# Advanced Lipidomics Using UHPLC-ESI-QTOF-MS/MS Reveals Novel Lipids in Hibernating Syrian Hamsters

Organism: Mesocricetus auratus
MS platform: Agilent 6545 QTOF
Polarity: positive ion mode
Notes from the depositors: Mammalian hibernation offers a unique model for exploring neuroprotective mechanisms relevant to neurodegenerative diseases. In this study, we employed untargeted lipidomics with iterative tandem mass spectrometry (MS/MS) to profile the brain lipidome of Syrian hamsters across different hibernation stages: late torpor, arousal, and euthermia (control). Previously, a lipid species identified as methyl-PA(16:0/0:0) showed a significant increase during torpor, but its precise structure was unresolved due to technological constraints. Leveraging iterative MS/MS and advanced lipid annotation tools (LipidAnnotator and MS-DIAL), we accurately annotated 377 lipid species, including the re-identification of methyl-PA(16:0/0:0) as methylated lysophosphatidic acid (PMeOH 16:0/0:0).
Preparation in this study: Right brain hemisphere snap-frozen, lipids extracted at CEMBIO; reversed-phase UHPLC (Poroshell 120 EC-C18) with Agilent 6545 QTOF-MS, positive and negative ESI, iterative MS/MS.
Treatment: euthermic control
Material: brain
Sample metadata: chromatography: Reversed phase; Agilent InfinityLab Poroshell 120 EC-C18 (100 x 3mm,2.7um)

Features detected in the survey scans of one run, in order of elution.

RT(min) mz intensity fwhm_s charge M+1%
0.24 155.974 3.2e3 6 - -
0.24 114.948 1.3e3 5 - -
0.24 155.003 1.0e3 4 - -
0.35 721.506 4.0e3 4 1 43
0.35 543.343 3.8e3 4 1 35
0.35 760.584 2.4e3 4 1 40
0.35 132.077 2.0e3 11 - -
0.35 157.108 1.9e3 8 - -
0.35 664.456 1.0e3 8 - -
0.54 157.975 1.2e3 18 - -
0.59 496.420 1.2e3 16 1 26
0.67 443.305 2.0e3 4 - -
0.67 429.289 1.7e3 5 - -
0.67 409.321 1.7e3 3 - -
0.67 395.305 1.7e3 4 - -
0.67 457.321 1.2e3 4 - -
0.67 423.336 1.0e3 4 - -
0.67 430.389 7.7e2 10 - -
0.69 158.045 5.3e3 4 - -
0.70 277.104 3.4e3 4 - -
0.70 204.087 3.1e3 4 - -
0.70 271.091 1.0e3 4 - -
0.72 231.170 6.4e3 5 - -
0.72 198.088 5.8e3 3 - -
0.72 297.034 5.4e3 3 - -
0.72 204.123 3.7e3 5 - -
0.72 144.065 3.6e3 3 - -
0.72 283.019 2.9e3 4 - -
0.72 172.097 2.1e3 3 - -
0.72 182.081 2.0e3 6 - -
0.72 184.096 1.9e3 4 - -
0.72 109.029 1.2e3 23 - -
0.72 139.051 1.2e3 8 - -
0.72 112.051 1.1e3 9 - -
0.74 608.385 5.0e3 6 - -
0.74 291.070 4.7e3 3 - -
0.74 178.009 4.4e3 4 - -
0.74 652.411 3.4e3 6 - -
0.74 115.050 2.2e3 4 - -
0.74 140.069 1.7e3 9 - -
0.74 269.088 1.4e3 3 - -
0.75 432.280 6.3e3 5 - -
0.75 112.896 6.1e3 3 - -
0.75 284.973 5.9e3 4 - -
0.75 104.993 4.5e3 3 - -
0.75 215.964 4.2e3 4 - -
0.75 265.212 4.1e3 3 - -
0.75 388.254 4.1e3 6 1 33
0.75 371.109 3.6e3 3 - -
0.75 166.951 3.5e3 3 - -
0.75 499.238 2.8e3 5 - -
0.75 114.893 2.8e3 4 - -
0.75 193.983 2.7e3 5 - -
0.75 159.028 2.5e3 4 - -
0.75 164.008 2.4e3 4 - -
0.75 229.980 2.2e3 3 - -
0.75 296.066 2.0e3 4 - -
0.75 367.157 1.8e3 4 - -
0.75 489.318 1.3e3 5 - -
0.75 533.345 9.9e2 5 - -
0.77 212.958 6.5e3 4 - -
0.77 231.938 5.5e3 5 - -
0.77 316.920 5.3e3 3 - -
0.77 152.023 5.1e3 5 - -
0.77 200.068 4.8e3 5 - -
0.77 218.943 4.5e3 4 - -
0.77 344.228 2.8e3 6 - -
0.77 138.938 2.7e3 3 - -
0.77 245.954 2.7e3 4 - -
0.77 276.905 2.4e3 4 - -
0.77 209.956 2.1e3 6 - -
0.77 223.973 1.3e3 5 - -
0.77 503.335 1.1e3 5 - -
0.77 463.267 1.1e3 4 - -
0.77 288.925 1.1e3 4 - -
0.77 119.036 1.0e3 4 - -
0.77 110.035 9.6e2 6 - -
0.77 272.951 9.3e2 4 - -
0.77 110.944 8.5e2 4 - -
0.77 226.867 8.4e2 4 - -
0.77 268.106 8.1e2 5 - -
0.77 323.129 8.0e2 8 - -
0.77 557.446 6.9e2 5 - -
0.79 175.002 4.2e3 6 - -
0.79 208.013 4.1e3 4 - -
0.79 108.946 3.9e3 7 - -
0.79 192.040 2.9e3 3 - -
0.79 247.913 2.8e3 5 - -
0.79 160.901 1.8e3 19 - -
0.79 251.113 1.8e3 5 - -
0.79 289.070 1.6e3 7 - -
0.79 176.066 1.5e3 4 - -
0.79 491.299 1.4e3 9 - -
0.79 166.054 1.3e3 9 - -
0.79 195.978 1.3e3 4 - -
0.79 233.937 1.0e3 5 - -
0.79 212.852 1.0e3 8 - -
0.79 120.066 9.5e2 4 - -
0.80 202.180 5.4e3 4 - -
0.80 188.069 2.9e3 4 - -
